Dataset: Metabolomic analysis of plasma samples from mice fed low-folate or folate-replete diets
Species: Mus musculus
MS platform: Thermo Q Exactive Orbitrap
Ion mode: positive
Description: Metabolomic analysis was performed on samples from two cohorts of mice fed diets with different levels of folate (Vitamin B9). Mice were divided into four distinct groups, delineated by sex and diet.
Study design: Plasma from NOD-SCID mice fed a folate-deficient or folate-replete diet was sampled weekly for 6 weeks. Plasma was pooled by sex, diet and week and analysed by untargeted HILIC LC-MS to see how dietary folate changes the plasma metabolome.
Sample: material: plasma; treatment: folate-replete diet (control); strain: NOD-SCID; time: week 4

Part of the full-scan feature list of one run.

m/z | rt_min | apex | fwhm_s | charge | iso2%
92.602 | 4.90 | 9.1e4 | 7 | - | -
149.081 | 4.92 | 6.6e5 | 13 | - | -
194.085 | 4.92 | 5.4e5 | 150 | - | -
241.155 | 4.92 | 4.3e5 | 40 | - | -
163.079 | 4.92 | 2.5e5 | 19 | - | -
236.073 | 4.92 | 1.5e5 | 73 | - | -
237.087 | 4.92 | 1.5e5 | 21 | - | -
245.095 | 4.92 | 1.4e5 | 19 | - | -
103.087 | 4.92 | 1.1e5 | 11 | - | -
211.169 | 4.92 | 1.1e5 | 95 | - | -
80.049 | 4.92 | 8.2e4 | 10 | - | -
115.095 | 4.92 | 7.4e4 | 14 | - | -
146.118 | 4.94 | 6.0e5 | 20 | - | -
120.076 | 4.94 | 4.5e5 | 11 | - | -
298.114 | 4.94 | 3.9e5 | 17 | - | -
113.060 | 4.94 | 2.6e5 | 18 | - | -
154.044 | 4.94 | 2.6e5 | 21 | - | -
84.396 | 4.94 | 2.5e5 | 14 | - | -
359.265 | 4.94 | 1.8e5 | 18 | - | -
173.137 | 4.94 | 1.2e5 | 19 | - | -
92.638 | 4.94 | 1.2e5 | 24 | - | -
83.049 | 4.94 | 1.1e5 | 18 | - | -
89.729 | 4.94 | 9.2e4 | 13 | - | -
151.112 | 4.94 | 9.0e4 | 20 | - | -
92.676 | 4.94 | 9.0e4 | 15 | - | -
393.289 | 4.94 | 8.1e4 | 19 | - | -
83.060 | 4.96 | 5.7e5 | 11 | - | -
120.075 | 4.96 | 2.4e5 | 14 | - | -
338.144 | 4.96 | 2.4e5 | 24 | - | -
163.042 | 4.96 | 2.3e5 | 18 | - | -
404.218 | 4.96 | 1.5e5 | 24 | - | -
421.200 | 4.96 | 1.2e5 | 34 | - | -
166.062 | 4.96 | 1.2e5 | 19 | - | -
622.064 | 4.96 | 1.0e5 | 13 | - | -
156.138 | 4.96 | 9.0e4 | 7 | - | -
159.113 | 4.96 | 8.8e4 | 19 | - | -
229.199 | 4.96 | 7.6e4 | 7 | - | -
834.760 | 4.98 | 7.1e5 | 42 | - | -
210.050 | 4.98 | 5.1e5 | 24 | - | -
86.060 | 4.98 | 3.7e5 | 39 | - | -
